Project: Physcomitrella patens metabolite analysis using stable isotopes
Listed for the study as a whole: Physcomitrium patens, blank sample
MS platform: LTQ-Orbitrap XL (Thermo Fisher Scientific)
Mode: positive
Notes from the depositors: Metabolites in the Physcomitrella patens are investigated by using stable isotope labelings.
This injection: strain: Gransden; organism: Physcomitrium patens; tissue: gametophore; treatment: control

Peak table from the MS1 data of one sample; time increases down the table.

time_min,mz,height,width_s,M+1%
16.92,578.780,2.0e4,11,-
16.92,188.643,1.9e4,13,-
16.92,188.631,1.9e4,13,-
16.92,578.707,1.8e4,8,-
16.92,382.290,1.8e4,9,-
16.92,188.611,1.8e4,13,-
16.92,188.615,1.5e4,15,-
16.92,626.219,1.4e4,8,-
16.92,786.266,1.4e4,8,-
16.92,188.604,1.4e4,13,-
16.92,187.632,1.3e4,11,-
16.95,681.407,9.4e4,8,34
16.95,187.164,8.8e4,8,25
16.95,187.138,8.7e4,9,22
16.95,187.649,7.2e4,11,21
16.95,231.050,5.5e4,9,11
16.95,187.134,5.4e4,9,23
16.95,300.207,4.3e4,9,17
16.95,418.080,3.8e4,10,-
16.95,373.258,3.7e4,8,-
16.95,373.330,3.5e4,9,-
16.95,373.267,3.3e4,9,20
16.95,373.349,2.6e4,24,-
16.95,273.097,2.2e4,8,-
16.95,187.449,2.1e4,8,-
16.95,373.217,1.8e4,10,-
16.95,127.039,1.6e4,11,-
16.95,188.107,1.6e4,9,-
16.95,186.855,1.5e4,9,-
16.95,578.566,1.5e4,8,-
16.97,187.142,1.2e5,9,24
16.97,187.161,8.4e4,22,26
16.97,291.107,6.1e4,8,-
16.97,187.171,5.1e4,11,28
16.97,188.657,4.2e4,11,-
16.97,373.322,3.5e4,25,21
16.97,187.182,2.7e4,13,-
16.97,187.122,2.7e4,10,40
16.97,293.191,2.6e4,11,-
16.97,373.353,2.2e4,9,-
16.97,445.134,1.7e4,8,-
16.97,390.140,1.6e4,8,-
16.97,187.082,1.5e4,9,-
16.97,403.056,1.5e4,8,-
17.00,339.312,1.3e5,12,22
17.00,214.655,6.4e4,9,18
17.00,187.132,5.5e4,15,22
17.00,373.273,4.6e4,13,-
17.00,373.241,2.4e4,15,-
17.03,486.255,2.1e4,9,-
17.03,317.171,2.0e4,9,-
17.05,261.108,2.0e4,14,-
17.09,302.208,6.4e4,9,10
17.09,181.050,5.2e4,9,-
17.09,396.014,1.4e4,9,-
17.12,333.202,5.1e4,11,19
17.12,325.205,2.0e4,7,-
17.12,485.198,1.9e4,7,-
17.12,490.153,1.9e4,7,-
17.12,443.027,1.5e4,9,-
17.12,309.181,1.4e4,9,-
17.15,187.142,7.4e4,9,29
17.15,373.312,4.7e4,12,-
17.15,187.177,2.3e4,14,27
17.15,521.083,2.2e4,7,55
17.15,187.097,2.0e4,9,-
17.15,187.205,1.6e4,9,-
17.15,236.939,1.5e4,11,-
17.15,428.213,1.4e4,16,-
17.18,187.145,1.3e5,7,17
17.18,373.285,8.5e4,12,-
17.18,294.101,5.8e4,9,-
17.18,373.277,5.8e4,9,24
17.18,235.180,5.3e4,57,-
17.18,187.656,5.3e4,10,13
17.18,120.081,4.8e4,9,-
17.18,187.167,4.7e4,9,-
17.18,188.657,4.0e4,7,-
17.18,174.091,3.7e4,9,-
17.18,187.172,3.6e4,10,-
17.18,209.662,3.3e4,9,-
17.18,187.120,2.7e4,5,30
17.18,436.145,2.3e4,10,-
17.18,187.659,2.1e4,12,-
17.18,188.626,2.1e4,10,-
17.18,332.687,2.1e4,7,-
17.18,197.699,1.9e4,24,-
17.18,188.622,1.9e4,12,-
17.18,188.637,1.8e4,12,-
17.18,187.449,1.8e4,10,-
17.18,315.217,1.7e4,10,-
17.18,188.645,1.5e4,12,-
17.18,578.737,1.5e4,16,-
17.18,373.355,1.5e4,12,-
17.18,578.704,1.4e4,12,-
17.21,373.304,1.2e5,16,19
17.21,314.215,3.5e4,10,-
17.21,373.257,2.8e4,7,-
17.21,376.306,2.2e4,12,-
17.21,266.106,1.8e4,9,-
